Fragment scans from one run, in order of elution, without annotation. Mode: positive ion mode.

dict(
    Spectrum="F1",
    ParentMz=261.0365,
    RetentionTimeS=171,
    peaks={86.0495: 19, 103.0000: 3, 105.0169: 3, 114.0314: 4, 120.0191: 75, 121.0179: 5, 132.0150: 2, 148.0042: 2, 170.0207: 3, 188.0529: 10, 189.0562: 2, 216.0354: 12, 233.0539: 26, 234.0568: 4, 261.0362: 100}
)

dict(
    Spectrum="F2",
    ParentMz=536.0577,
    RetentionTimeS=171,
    peaks={86.0492: 4, 120.0189: 3, 183.0222: 4, 195.0184: 2, 229.0450: 33, 230.0521: 3, 244.0145: 4, 308.0164: 7, 326.0544: 100, 327.0561: 19}
)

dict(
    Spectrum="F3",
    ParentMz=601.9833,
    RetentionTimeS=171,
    peaks={86.0495: 11, 116.0112: 41, 120.0183: 14, 144.0303: 12, 166.9988: 16, 183.0624: 10, 201.0272: 7, 212.0062: 7, 217.0296: 47, 229.0467: 34, 230.0054: 8, 245.0110: 29, 263.0168: 21, 326.0540: 43, 339.9742: 45, 344.0231: 12, 360.0228: 100, 361.0244: 29, 458.9911: 30, 459.9928: 9, 486.9738: 17, 583.0472: 9}
)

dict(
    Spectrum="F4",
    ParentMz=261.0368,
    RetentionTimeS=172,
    peaks={84.0021: 3, 84.9894: 6, 86.0481: 34, 91.0037: 9, 103.0017: 5, 113.9822: 4, 117.0085: 5, 119.0070: 3, 120.0188: 100, 121.0221: 6, 129.9991: 5, 148.0031: 3, 170.0217: 7, 188.0504: 30, 189.0564: 5, 215.0483: 3, 216.0333: 14, 217.0442: 5, 233.0553: 21, 234.0713: 5, 249.0121: 4, 261.0361: 72}
)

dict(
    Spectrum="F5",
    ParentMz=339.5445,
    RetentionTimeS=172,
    peaks={86.0490: 24, 116.0110: 65, 117.0138: 8, 119.9916: 4, 156.0056: 3, 166.9920: 5, 167.9978: 7, 183.0002: 4, 184.0096: 3, 185.0187: 22, 186.0175: 4, 194.9978: 16, 196.0000: 5, 197.0100: 4, 212.0167: 100, 213.0201: 13, 222.9816: 6, 229.0496: 4, 240.0023: 3, 280.0432: 4, 325.0502: 19, 326.0490: 3}
)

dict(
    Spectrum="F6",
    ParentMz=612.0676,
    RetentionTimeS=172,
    peaks={86.0490: 12, 116.0115: 15, 120.0198: 12, 171.0673: 14, 173.9815: 100, 174.9852: 9, 183.0617: 8, 199.0115: 10, 199.0487: 18, 215.0424: 6, 226.9940: 8, 229.0467: 28, 245.0072: 9, 259.0336: 33, 287.0144: 87, 288.0154: 11, 298.0724: 8, 326.0588: 10, 342.0261: 11, 344.0197: 26, 583.0469: 10, 612.0616: 6}
)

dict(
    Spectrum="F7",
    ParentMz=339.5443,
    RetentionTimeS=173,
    peaks={86.0495: 29, 116.0110: 100, 117.0128: 4, 119.9947: 4, 156.0031: 3, 166.9894: 3, 167.9991: 7, 183.0049: 4, 183.0594: 4, 185.0175: 26, 186.0183: 3, 194.9982: 11, 196.0037: 3, 197.0134: 3, 212.0176: 91, 213.0214: 11, 222.9789: 9, 239.9990: 3, 280.0482: 5, 325.0513: 25, 336.0216: 3, 338.0438: 3}
)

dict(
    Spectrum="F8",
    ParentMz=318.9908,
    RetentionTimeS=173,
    peaks={120.0212: 4, 131.9881: 7, 132.9758: 3, 135.9831: 5, 154.0116: 5, 159.9725: 13, 173.9799: 2, 176.9749: 2, 177.9744: 100, 178.9771: 2, 186.9706: 5, 187.9632: 3, 188.9851: 2, 204.9743: 24, 205.9580: 34, 254.9978: 3, 255.0187: 5, 273.0070: 86, 274.0072: 16, 275.0121: 2, 277.9622: 2, 318.9902: 26}
)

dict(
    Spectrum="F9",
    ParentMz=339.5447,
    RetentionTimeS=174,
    peaks={83.0162: 5, 86.0505: 17, 116.0113: 55, 117.0178: 7, 120.0206: 4, 129.9975: 5, 137.0039: 5, 144.0134: 10, 144.9864: 5, 158.0186: 5, 167.9990: 6, 182.9953: 5, 185.0177: 22, 194.9984: 23, 212.0173: 100, 213.0229: 8, 222.9813: 6, 229.0497: 5, 240.0027: 13, 268.0090: 7, 283.0119: 5, 325.0514: 21}
)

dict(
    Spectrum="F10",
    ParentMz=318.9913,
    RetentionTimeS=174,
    peaks={86.0495: 9, 96.0301: 4, 102.9972: 4, 120.0210: 10, 131.9923: 5, 135.9838: 5, 148.9878: 4, 159.9741: 8, 161.9851: 8, 177.9765: 100, 178.9759: 5, 186.9712: 9, 187.9661: 8, 204.9702: 9, 205.9560: 25, 216.9682: 6, 270.9835: 5, 273.0067: 89, 274.0098: 10, 300.0235: 5, 317.0971: 6, 318.9896: 31}
)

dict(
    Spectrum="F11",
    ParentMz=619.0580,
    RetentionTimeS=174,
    peaks={86.0500: 7, 116.0104: 13, 120.0198: 6, 135.9728: 8, 163.9543: 9, 180.9724: 19, 212.0013: 15, 229.0469: 100, 230.0063: 5, 231.0059: 5, 244.0168: 5, 249.0069: 18, 266.0258: 20, 281.0193: 9, 294.0068: 25, 308.9973: 5, 326.0566: 72, 327.0578: 14, 356.9438: 16, 395.0084: 9, 440.0456: 10, 606.0298: 15}
)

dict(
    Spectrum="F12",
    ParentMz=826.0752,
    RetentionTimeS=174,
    peaks={86.0519: 24, 116.0092: 23, 120.0197: 34, 169.0556: 35, 183.0285: 26, 183.0570: 34, 197.0346: 39, 199.0177: 27, 211.0434: 25, 217.0301: 45, 226.9946: 32, 229.0168: 24, 229.0482: 90, 230.0068: 64, 244.0156: 42, 245.0118: 64, 326.0492: 32, 344.0234: 100, 345.0193: 24, 472.0758: 23, 725.0759: 49, 726.0812: 42}
)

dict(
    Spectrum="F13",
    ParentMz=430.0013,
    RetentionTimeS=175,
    peaks={86.0494: 7, 103.9970: 3, 116.0110: 4, 120.0166: 2, 125.9935: 2, 166.9919: 2, 173.9746: 24, 174.9794: 2, 183.0593: 7, 201.9580: 9, 229.0462: 100, 230.0497: 10, 231.0542: 3, 270.9796: 4, 298.9660: 20, 299.0368: 2, 382.0254: 4, 384.0177: 3, 430.0004: 3}
)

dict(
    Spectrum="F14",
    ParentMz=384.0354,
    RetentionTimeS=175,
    peaks={84.0351: 9, 85.0156: 7, 86.0489: 7, 126.0278: 11, 154.0093: 15, 155.0131: 3, 169.0540: 4, 207.0142: 9, 208.0186: 3, 215.0386: 78, 216.0384: 10, 217.0367: 4, 228.9906: 5, 239.0263: 38, 248.9995: 3, 267.0077: 100, 268.0112: 13, 298.0024: 3, 338.0490: 6, 366.0337: 4, 382.0126: 3, 384.0379: 3}
)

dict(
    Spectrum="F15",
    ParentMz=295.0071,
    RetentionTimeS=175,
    peaks={81.0120: 2, 84.9933: 2, 91.0052: 9, 103.0004: 4, 105.0170: 4, 112.9790: 5, 120.0195: 100, 121.0215: 10, 129.9997: 9, 131.0087: 4, 148.0005: 3, 222.0261: 11, 249.9969: 3, 267.0247: 13, 268.0237: 4, 269.0349: 3, 295.0056: 38}
)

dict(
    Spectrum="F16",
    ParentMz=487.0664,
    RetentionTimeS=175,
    peaks={105.0138: 14, 116.0124: 6, 117.0001: 5, 120.0184: 7, 129.0038: 6, 130.0010: 8, 132.0148: 61, 146.0244: 5, 169.0538: 5, 188.0543: 63, 189.0570: 7, 215.0382: 100, 216.0370: 12, 229.0263: 15, 245.0503: 23, 272.0341: 8, 273.0323: 55, 274.0355: 7, 374.0362: 47, 375.0369: 8, 441.0810: 4, 487.0650: 61}
)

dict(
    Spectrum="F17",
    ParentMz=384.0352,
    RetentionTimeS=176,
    peaks={86.0503: 29, 116.0108: 6, 120.0208: 7, 126.0299: 5, 128.0443: 10, 151.9897: 4, 154.0116: 13, 207.0160: 8, 215.0368: 46, 216.0365: 5, 228.9934: 3, 229.0468: 4, 237.0152: 4, 239.0248: 12, 247.0356: 4, 267.0089: 100, 268.0117: 11, 268.9193: 4, 269.0612: 4, 338.0493: 6, 363.0079: 6, 366.0322: 4}
)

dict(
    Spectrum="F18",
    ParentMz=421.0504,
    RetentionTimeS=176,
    peaks={116.0099: 4, 136.0326: 5, 151.0488: 78, 152.0513: 6, 169.0510: 3, 179.0319: 13, 180.0304: 2, 207.0145: 100, 208.0167: 10, 215.0374: 76, 216.0412: 9, 229.0460: 3, 265.0065: 2}
)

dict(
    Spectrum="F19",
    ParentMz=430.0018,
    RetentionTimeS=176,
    peaks={87.9912: 5, 116.0113: 6, 132.0342: 7, 145.9922: 4, 164.9829: 5, 173.9739: 18, 174.9745: 4, 183.0603: 4, 185.9945: 4, 201.9585: 15, 215.0328: 5, 229.0473: 100, 230.0500: 9, 244.0244: 5, 270.9837: 8, 298.0336: 4, 298.9646: 26, 299.0369: 9, 299.9760: 5, 327.0091: 8, 327.0432: 5, 430.0055: 9}
)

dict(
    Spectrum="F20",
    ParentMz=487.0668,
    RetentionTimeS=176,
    peaks={105.0153: 12, 116.0117: 8, 129.0060: 4, 130.0009: 6, 132.0150: 49, 133.0170: 4, 146.0251: 5, 188.0542: 59, 189.0577: 7, 215.0379: 100, 216.0387: 12, 229.0256: 17, 245.0501: 23, 246.0533: 4, 272.0342: 7, 273.0325: 57, 274.0374: 6, 370.0456: 4, 374.0344: 45, 375.0359: 9, 441.0830: 5, 487.0674: 60}
)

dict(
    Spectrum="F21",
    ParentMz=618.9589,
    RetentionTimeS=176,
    peaks={116.0112: 25, 117.0170: 3, 120.0175: 5, 185.9712: 3, 195.0252: 3, 217.0306: 7, 229.0474: 17, 231.9540: 18, 244.0152: 3, 245.0146: 8, 259.9364: 3, 263.0203: 3, 326.0572: 7, 328.9600: 7, 356.9478: 100, 357.9485: 21, 358.9481: 5, 360.0267: 9, 475.0243: 3, 475.9721: 6, 503.9461: 13, 504.9500: 3}
)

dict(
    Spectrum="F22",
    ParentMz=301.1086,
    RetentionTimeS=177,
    peaks={84.0345: 96, 95.0325: 2, 96.0374: 3, 109.0429: 2, 113.0018: 2, 120.0298: 3, 124.0180: 2, 129.0376: 49, 130.0208: 33, 131.0223: 5, 139.9319: 2, 147.0409: 34, 152.9880: 2, 155.0628: 7, 156.0640: 3, 169.9849: 3, 170.0390: 2, 238.1015: 4, 284.0883: 3, 284.1105: 3, 285.0822: 3, 301.1093: 100}
)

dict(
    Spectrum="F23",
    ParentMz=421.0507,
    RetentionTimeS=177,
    peaks={116.0132: 11, 118.0282: 8, 119.9935: 12, 120.0172: 7, 122.9934: 7, 129.9997: 7, 151.0482: 58, 152.0533: 10, 165.0217: 8, 166.0078: 10, 188.0484: 10, 190.9913: 10, 207.0148: 100, 208.0164: 10, 215.0388: 96, 216.0408: 10, 229.0505: 8, 288.0095: 8, 357.0031: 7, 406.0146: 9, 407.0800: 8, 421.0486: 7}
)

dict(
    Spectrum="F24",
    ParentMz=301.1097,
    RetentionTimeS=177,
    peaks={84.0343: 43, 85.0409: 2, 85.0561: 2, 86.0495: 3, 95.0371: 1, 101.0540: 2, 112.0219: 2, 116.0141: 1, 129.0385: 43, 130.0219: 21, 131.0221: 1, 137.0653: 2, 147.0400: 39, 148.0433: 2, 152.9836: 1, 155.0674: 2, 186.0594: 1, 238.1057: 8, 265.1027: 3, 283.1074: 5, 284.0915: 2, 301.1090: 100}
)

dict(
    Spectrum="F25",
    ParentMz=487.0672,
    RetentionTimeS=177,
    peaks={86.0489: 9, 105.0184: 6, 116.0109: 16, 120.0214: 5, 129.0044: 7, 129.9982: 7, 132.0152: 40, 144.0111: 7, 188.0542: 62, 189.0573: 6, 215.0379: 100, 216.0405: 11, 229.0248: 20, 245.0521: 16, 246.0492: 6, 257.0096: 5, 272.0323: 5, 273.0330: 47, 274.0365: 11, 374.0343: 46, 375.0393: 11, 487.0670: 56}
)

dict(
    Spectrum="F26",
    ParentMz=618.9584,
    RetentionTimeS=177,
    peaks={86.0501: 6, 116.0108: 29, 120.0189: 13, 217.0322: 15, 218.0338: 4, 229.0482: 20, 231.9546: 17, 245.0113: 15, 246.9956: 9, 326.0569: 9, 328.9678: 7, 344.0189: 5, 355.9971: 13, 356.9469: 100, 357.9475: 17, 360.0222: 16, 361.0347: 5, 475.0144: 6, 475.9649: 5, 503.0013: 7, 503.9396: 12, 504.9549: 6}
)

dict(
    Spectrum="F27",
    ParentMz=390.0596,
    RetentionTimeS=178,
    peaks={86.0496: 6, 105.0151: 4, 120.0207: 18, 130.0000: 6, 131.0092: 2, 132.0143: 28, 133.0169: 3, 159.0276: 2, 188.0538: 79, 189.0584: 8, 217.0680: 2, 231.0418: 6, 245.0522: 21, 246.0544: 3, 273.0341: 39, 274.0363: 7, 277.0259: 100, 278.0283: 16, 390.0584: 84}
)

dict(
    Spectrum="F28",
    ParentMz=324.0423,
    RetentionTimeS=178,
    peaks={121.0160: 4, 122.0127: 2, 122.0351: 2, 123.0326: 3, 136.0079: 1, 136.9756: 1, 137.0031: 9, 138.0078: 3, 150.0064: 6, 151.0100: 2, 151.0510: 13, 152.0201: 2, 164.0181: 1, 167.0368: 4, 177.9881: 6, 179.0321: 39, 180.0345: 2, 181.0428: 1, 207.0153: 19, 240.0205: 1, 278.0592: 1, 324.0427: 100}
)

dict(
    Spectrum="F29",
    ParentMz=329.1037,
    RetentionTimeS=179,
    peaks={86.0487: 2, 95.0354: 1, 112.0319: 3, 113.0134: 1, 114.0456: 1, 115.0285: 3, 116.0120: 14, 132.0347: 1, 158.0163: 6, 175.0337: 6, 176.0347: 1, 183.0613: 1, 229.0527: 1, 235.9579: 2, 270.0802: 3, 271.0863: 1, 285.0011: 1, 303.0060: 5, 309.9809: 2, 312.0833: 4, 313.0873: 1, 329.1035: 100}
)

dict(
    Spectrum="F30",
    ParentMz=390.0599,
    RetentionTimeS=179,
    peaks={86.0491: 14, 105.0135: 11, 116.9971: 8, 118.0316: 5, 120.0210: 17, 130.0000: 13, 131.0027: 11, 132.0156: 41, 133.0170: 9, 166.0054: 5, 188.0533: 92, 189.0559: 8, 231.0387: 8, 245.0496: 15, 273.0323: 26, 274.0343: 9, 277.0253: 100, 278.0278: 7, 279.0360: 8, 291.0375: 6, 388.0472: 8, 390.0595: 65}
)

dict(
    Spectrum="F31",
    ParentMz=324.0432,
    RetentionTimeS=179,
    peaks={86.0471: 9, 119.0093: 5, 120.0206: 27, 123.0292: 7, 132.0154: 32, 133.0229: 5, 137.0014: 17, 141.0391: 5, 150.0069: 9, 151.0079: 5, 151.0509: 15, 152.0190: 6, 163.0463: 5, 167.0361: 5, 178.0022: 50, 179.0058: 8, 179.0303: 21, 179.0538: 6, 207.0129: 37, 208.0121: 6, 283.9806: 6, 324.0419: 100}
)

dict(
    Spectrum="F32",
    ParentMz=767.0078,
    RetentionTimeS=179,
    peaks={86.0485: 12, 154.0471: 15, 180.0162: 53, 195.0564: 20, 223.0401: 94, 224.0425: 13, 229.0474: 12, 230.0068: 11, 244.9991: 100, 250.9894: 14, 251.0225: 74, 252.0272: 17, 279.0027: 35, 326.0596: 12, 350.0109: 13, 360.0246: 12, 376.0149: 40, 415.0273: 16, 495.0322: 21, 523.0177: 76, 524.0166: 28, 767.0128: 30}
)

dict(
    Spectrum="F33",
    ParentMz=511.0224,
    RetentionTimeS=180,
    peaks={130.0009: 32, 131.0030: 3, 227.0122: 58, 228.0150: 7, 229.0469: 21, 230.0513: 3, 254.9946: 100, 255.9971: 18, 282.9765: 45, 283.9814: 6, 379.9873: 8}
)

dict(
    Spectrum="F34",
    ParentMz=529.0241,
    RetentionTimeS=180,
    peaks={130.0007: 46, 131.0041: 4, 157.9836: 6, 227.0114: 79, 228.0149: 14, 229.0485: 21, 230.0489: 3, 254.9948: 100, 255.9974: 16, 256.9970: 2, 282.9774: 55, 283.9793: 10, 379.9847: 14, 380.9893: 3}
)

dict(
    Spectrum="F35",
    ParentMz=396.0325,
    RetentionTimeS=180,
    peaks={116.0163: 4, 120.0226: 4, 125.9912: 3, 126.0287: 5, 137.9891: 8, 140.0005: 9, 154.0107: 4, 154.0483: 27, 162.9737: 8, 182.0262: 8, 194.0262: 36, 195.0589: 5, 223.0409: 100, 224.0427: 10, 231.0122: 4, 236.0302: 4, 251.0237: 10, 252.0211: 4, 269.0262: 16, 279.0052: 46, 350.0477: 12, 396.0311: 20}
)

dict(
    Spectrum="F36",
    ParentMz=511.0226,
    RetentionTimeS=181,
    peaks={130.0007: 30, 131.0039: 3, 157.9847: 2, 227.0119: 43, 228.0139: 6, 229.0481: 19, 230.0499: 2, 254.9949: 100, 255.9982: 15, 282.9775: 47, 283.9789: 9, 379.9868: 7, 380.9885: 3}
)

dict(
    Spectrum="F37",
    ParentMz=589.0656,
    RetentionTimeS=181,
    peaks={86.0497: 4, 132.9747: 3, 133.9564: 4, 148.0403: 3, 150.9771: 22, 151.9614: 8, 162.9717: 14, 176.0242: 2, 183.9893: 3, 219.0106: 21, 220.0128: 3, 229.0488: 27, 230.0526: 3, 236.0299: 39, 237.0316: 5, 264.0125: 28, 265.0156: 4, 326.0580: 100, 327.0602: 17, 361.0232: 3}
)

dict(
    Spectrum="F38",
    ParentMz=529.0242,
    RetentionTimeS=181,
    peaks={116.0141: 3, 130.0010: 41, 131.0042: 3, 157.9846: 2, 209.0084: 3, 227.0126: 74, 228.0147: 11, 229.0484: 19, 230.0493: 4, 254.9953: 100, 255.9962: 15, 282.9780: 54, 283.9796: 11, 379.9869: 19, 380.9876: 4}
)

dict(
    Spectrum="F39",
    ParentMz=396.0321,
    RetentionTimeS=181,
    peaks={86.0520: 18, 125.9923: 9, 126.0252: 9, 136.0107: 12, 137.0076: 10, 138.0240: 9, 154.0186: 16, 154.0492: 31, 185.0208: 23, 194.0258: 42, 195.0548: 13, 212.0204: 85, 213.0199: 17, 222.9788: 11, 223.0406: 100, 229.0471: 59, 269.0205: 17, 279.0054: 62, 313.9973: 9, 350.9937: 11, 353.0313: 46, 396.0354: 29}
)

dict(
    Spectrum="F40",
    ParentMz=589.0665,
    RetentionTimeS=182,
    peaks={86.0501: 3, 133.9574: 3, 150.9771: 14, 151.9620: 6, 162.9718: 10, 177.0182: 2, 219.0111: 12, 229.0483: 16, 236.0306: 42, 237.0295: 4, 264.0126: 31, 265.0144: 3, 326.0581: 100, 327.0598: 19, 361.0219: 2}
)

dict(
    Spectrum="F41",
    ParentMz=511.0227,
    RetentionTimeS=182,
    peaks={86.0487: 7, 103.9994: 3, 116.0165: 4, 118.0254: 3, 120.0040: 3, 130.0005: 36, 131.0029: 7, 157.9843: 7, 183.0643: 3, 199.0347: 3, 211.0249: 3, 227.0126: 71, 228.0130: 8, 229.0487: 21, 254.9955: 100, 255.9982: 16, 282.9778: 31, 283.9834: 9, 326.0612: 4, 379.9843: 16, 392.0075: 3, 511.0276: 6}
)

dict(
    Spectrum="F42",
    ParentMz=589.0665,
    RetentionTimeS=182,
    peaks={86.0509: 5, 116.0135: 3, 132.9739: 3, 133.9574: 2, 150.9787: 16, 151.9601: 4, 162.9703: 7, 219.0108: 10, 220.0122: 2, 229.0490: 18, 236.0304: 29, 237.0304: 6, 244.9968: 2, 264.0132: 31, 265.0167: 5, 318.9941: 2, 326.0589: 100, 327.0628: 19, 360.0256: 3, 361.0235: 3}
)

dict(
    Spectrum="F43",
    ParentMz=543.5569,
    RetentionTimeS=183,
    peaks={86.0491: 7, 110.0156: 7, 116.0122: 100, 119.9974: 27, 120.0214: 8, 144.0144: 7, 159.0128: 8, 183.0637: 9, 217.9905: 8, 222.0153: 8, 227.0186: 10, 228.9904: 7, 229.0490: 48, 233.0309: 36, 234.0349: 9, 244.0161: 9, 244.9877: 14, 261.0129: 7, 313.0513: 7, 337.0067: 9, 364.9971: 7, 542.0130: 7}
)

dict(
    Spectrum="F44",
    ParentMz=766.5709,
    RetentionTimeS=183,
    peaks={116.0113: 25, 169.0506: 70, 217.0328: 64, 229.0532: 74, 230.0025: 58, 244.0165: 29, 245.0125: 64, 309.9991: 35, 326.0593: 27, 342.0233: 38, 344.0260: 100, 360.0301: 32, 376.0146: 33, 381.0433: 27, 409.0234: 51, 508.0434: 83, 583.0633: 41, 584.0470: 28, 607.0718: 47, 738.0090: 24, 763.0826: 31, 765.0348: 30}
)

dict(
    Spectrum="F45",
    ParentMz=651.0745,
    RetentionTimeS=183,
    peaks={86.0496: 3, 116.0119: 3, 129.9854: 5, 147.0054: 17, 148.0083: 2, 183.0598: 3, 184.0435: 2, 195.0223: 5, 215.0387: 4, 226.9954: 3, 229.0503: 5, 230.0048: 4, 244.0164: 100, 245.0173: 10, 246.0233: 2, 250.0106: 2, 309.0390: 13, 326.0541: 4, 360.0324: 3, 383.0538: 2, 408.0641: 8, 409.0691: 2}
)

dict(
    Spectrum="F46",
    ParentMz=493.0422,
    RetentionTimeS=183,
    peaks={124.0144: 8, 137.9867: 6, 140.0004: 5, 154.0481: 6, 194.0267: 89, 195.0300: 10, 215.0391: 17, 223.0404: 67, 224.0435: 12, 229.0500: 4, 251.0247: 8, 269.0283: 16, 270.0273: 4, 279.0061: 100, 280.0100: 14, 348.0329: 28, 349.0349: 6, 376.0157: 33, 377.0127: 7, 447.0542: 18, 448.0588: 6, 493.0390: 24}
)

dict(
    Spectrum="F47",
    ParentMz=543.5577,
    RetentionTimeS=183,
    peaks={116.0130: 100, 117.0186: 9, 119.9956: 31, 120.0223: 7, 147.9804: 7, 149.0336: 6, 168.9974: 6, 183.0655: 7, 201.0208: 6, 212.0181: 6, 212.0557: 5, 217.0163: 8, 227.0138: 7, 229.0493: 38, 230.0469: 9, 233.0320: 58, 252.9941: 6, 254.9983: 7, 261.0137: 20, 337.0024: 7, 358.0278: 7, 471.0560: 6}
)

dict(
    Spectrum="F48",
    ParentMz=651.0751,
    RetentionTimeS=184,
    peaks={86.0495: 6, 116.0136: 6, 120.0209: 3, 129.9904: 4, 147.0050: 6, 183.9977: 2, 184.0572: 2, 211.0127: 2, 212.0026: 2, 215.0159: 2, 229.0486: 10, 230.0099: 3, 230.0508: 3, 244.0177: 100, 245.0186: 15, 269.0049: 2, 309.0385: 12, 310.0439: 6, 326.0613: 6, 360.0338: 2, 408.0600: 4, 651.0689: 2}
)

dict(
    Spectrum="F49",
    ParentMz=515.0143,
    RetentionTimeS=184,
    peaks={116.0112: 6, 120.0204: 6, 169.0530: 3, 187.9775: 4, 194.0274: 3, 195.0266: 5, 198.0149: 3, 199.0112: 5, 227.0173: 4, 229.0539: 6, 229.9946: 5, 248.9748: 4, 299.9840: 4, 318.9794: 36, 387.9902: 3, 395.0599: 4, 414.9997: 5, 415.9922: 19, 416.9922: 8, 417.9867: 4, 511.9905: 4, 515.0155: 100}
)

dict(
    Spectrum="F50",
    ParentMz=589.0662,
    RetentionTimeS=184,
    peaks={86.0477: 6, 116.0095: 13, 120.0210: 6, 148.0413: 5, 150.9783: 27, 151.9619: 7, 155.0104: 6, 162.9725: 14, 181.9857: 5, 183.0683: 5, 191.0245: 7, 219.0112: 20, 229.0494: 23, 230.0703: 6, 236.0282: 32, 237.0119: 10, 245.0040: 7, 264.0121: 36, 326.0601: 100, 327.0596: 21, 447.0406: 7, 589.0686: 8}
)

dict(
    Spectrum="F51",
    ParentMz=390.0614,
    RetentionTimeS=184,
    peaks={86.0504: 8, 105.0176: 4, 114.9997: 2, 117.0008: 4, 119.0146: 3, 120.0204: 20, 130.0032: 5, 131.0058: 3, 132.0157: 22, 133.0180: 3, 159.0284: 3, 188.0553: 74, 189.0590: 9, 231.0445: 3, 243.0600: 2, 245.0526: 15, 246.0524: 4, 273.0349: 39, 274.0381: 7, 277.0275: 100, 278.0298: 16, 390.0620: 60}
)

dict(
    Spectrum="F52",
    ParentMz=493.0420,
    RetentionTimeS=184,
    peaks={86.0537: 3, 116.0109: 5, 124.0161: 5, 137.9891: 4, 151.9983: 4, 154.0498: 8, 194.0264: 100, 195.0304: 11, 215.0389: 8, 223.0416: 33, 224.0412: 4, 229.0518: 3, 251.0179: 3, 269.0233: 13, 279.0071: 55, 280.0127: 7, 348.0339: 11, 349.0421: 4, 376.0153: 26, 377.0183: 3, 447.0547: 8, 493.0411: 8}
)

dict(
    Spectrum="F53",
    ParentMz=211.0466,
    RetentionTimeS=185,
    peaks={86.0503: 18, 100.9378: 3, 114.0333: 3, 115.0354: 3, 124.0090: 4, 125.0073: 3, 127.0297: 4, 134.9224: 3, 135.0394: 4, 136.0331: 2, 138.0613: 6, 140.9990: 2, 149.0567: 4, 152.9925: 3, 154.0029: 4, 155.0806: 3, 156.0771: 4, 164.0273: 2, 164.0711: 2, 168.0539: 3, 188.9058: 2, 211.0462: 100}
)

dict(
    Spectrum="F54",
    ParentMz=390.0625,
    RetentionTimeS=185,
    peaks={86.0508: 5, 105.0162: 3, 118.0276: 3, 119.0131: 2, 120.0198: 13, 129.0051: 2, 130.0017: 6, 131.0072: 3, 132.0166: 23, 133.0204: 2, 188.0562: 82, 189.0595: 9, 217.0691: 2, 231.0420: 3, 245.0528: 23, 246.0537: 2, 273.0349: 37, 274.0385: 7, 277.0292: 100, 278.0309: 13, 390.0627: 62}
)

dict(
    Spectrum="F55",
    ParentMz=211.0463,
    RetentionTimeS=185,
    peaks={86.0515: 20, 97.9340: 6, 98.0095: 21, 114.0356: 17, 126.0413: 6, 135.0245: 6, 138.0465: 4, 138.0612: 5, 147.0367: 5, 152.9923: 3, 153.0307: 6, 153.9951: 8, 154.0149: 7, 154.0313: 5, 157.9385: 5, 164.0610: 5, 166.0330: 4, 183.0582: 11, 187.9830: 4, 192.0362: 4, 197.9505: 4, 211.0468: 100}
)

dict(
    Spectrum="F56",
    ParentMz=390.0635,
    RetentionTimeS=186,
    peaks={86.0509: 6, 105.0151: 6, 117.0128: 5, 118.0329: 4, 120.0217: 25, 129.0410: 6, 129.9991: 8, 132.0161: 24, 143.0155: 4, 144.0023: 4, 160.0055: 4, 188.0568: 77, 189.0600: 11, 229.0516: 5, 231.0441: 7, 245.0516: 35, 246.0646: 4, 273.0368: 39, 274.0367: 8, 277.0286: 100, 278.0321: 11, 390.0642: 60}
)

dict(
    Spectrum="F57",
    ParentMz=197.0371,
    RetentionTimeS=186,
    peaks={95.0378: 5, 99.0083: 5, 111.0574: 6, 113.0126: 3, 124.0518: 7, 134.8753: 6, 141.0688: 11, 143.8362: 3, 153.9961: 10, 169.0403: 4, 178.0244: 6, 180.0176: 5, 181.9725: 5, 182.9704: 5, 184.9800: 4, 197.0365: 100}
)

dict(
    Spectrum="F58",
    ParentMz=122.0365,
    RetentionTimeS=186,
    peaks={79.0117: 7, 94.9970: 13, 105.0145: 100, 106.0217: 8, 122.0358: 24}
)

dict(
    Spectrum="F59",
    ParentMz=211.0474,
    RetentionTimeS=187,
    peaks={80.0042: 3, 86.0136: 2, 86.0506: 12, 94.0170: 3, 98.0074: 4, 103.9952: 2, 110.0037: 2, 111.0592: 2, 112.0220: 2, 114.0339: 4, 136.0490: 3, 138.0617: 6, 141.0815: 2, 145.9873: 2, 153.9991: 2, 155.0862: 2, 163.0471: 2, 164.0275: 10, 182.0322: 9, 183.0414: 3, 183.0611: 5, 211.0476: 100}
)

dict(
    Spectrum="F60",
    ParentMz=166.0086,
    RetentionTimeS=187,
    peaks={91.0042: 2, 102.9176: 2, 103.0008: 10, 104.9870: 2, 106.9958: 4, 109.0450: 2, 120.0200: 100, 121.0250: 5, 125.9110: 3, 130.9861: 3, 152.9041: 3, 153.9892: 2, 166.0084: 17}
)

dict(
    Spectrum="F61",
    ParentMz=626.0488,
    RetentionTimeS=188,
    peaks={116.0133: 14, 159.9749: 11, 177.9787: 52, 183.0647: 34, 187.9555: 8, 205.9624: 41, 211.0474: 69, 212.0490: 7, 229.0492: 15, 273.0114: 71, 274.0141: 17, 300.9943: 67, 301.9992: 9, 326.0603: 100, 327.0628: 16, 360.0274: 13, 398.0033: 77, 399.0041: 15, 483.0486: 5, 511.0355: 19, 512.0359: 5, 626.0512: 5}
)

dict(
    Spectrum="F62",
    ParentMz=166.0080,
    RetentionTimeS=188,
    peaks={84.9142: 16, 93.0212: 6, 102.9255: 5, 103.0023: 12, 104.9907: 5, 106.9917: 5, 115.9106: 4, 117.0027: 4, 120.0211: 100, 121.0232: 8, 122.9848: 4, 130.9824: 3, 131.9829: 8, 139.0557: 4, 143.9293: 3, 148.9878: 3, 161.9276: 3, 166.0066: 20}
)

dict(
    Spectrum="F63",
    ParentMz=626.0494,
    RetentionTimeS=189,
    peaks={116.0132: 19, 159.9753: 9, 177.9784: 50, 178.9809: 6, 183.0646: 37, 187.9594: 14, 205.9613: 46, 206.9641: 6, 211.0476: 70, 212.0518: 8, 229.0503: 12, 273.0112: 100, 274.0145: 14, 300.9937: 59, 301.9948: 10, 326.0613: 96, 327.0634: 17, 398.0039: 86, 399.0067: 19, 483.0565: 7, 511.0359: 20, 512.0404: 9}
)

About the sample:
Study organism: Homo sapiens
Instrument: maXis
Study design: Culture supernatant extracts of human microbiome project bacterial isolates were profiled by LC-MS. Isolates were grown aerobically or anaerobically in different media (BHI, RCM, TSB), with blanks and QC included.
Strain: Rothia aeria F0474
Extract: SPE, 100% methanol elution
Material: culture supernatant
Method: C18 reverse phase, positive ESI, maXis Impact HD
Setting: aerobic
Medium: tryptic soy broth
Study: HMP cultures full set
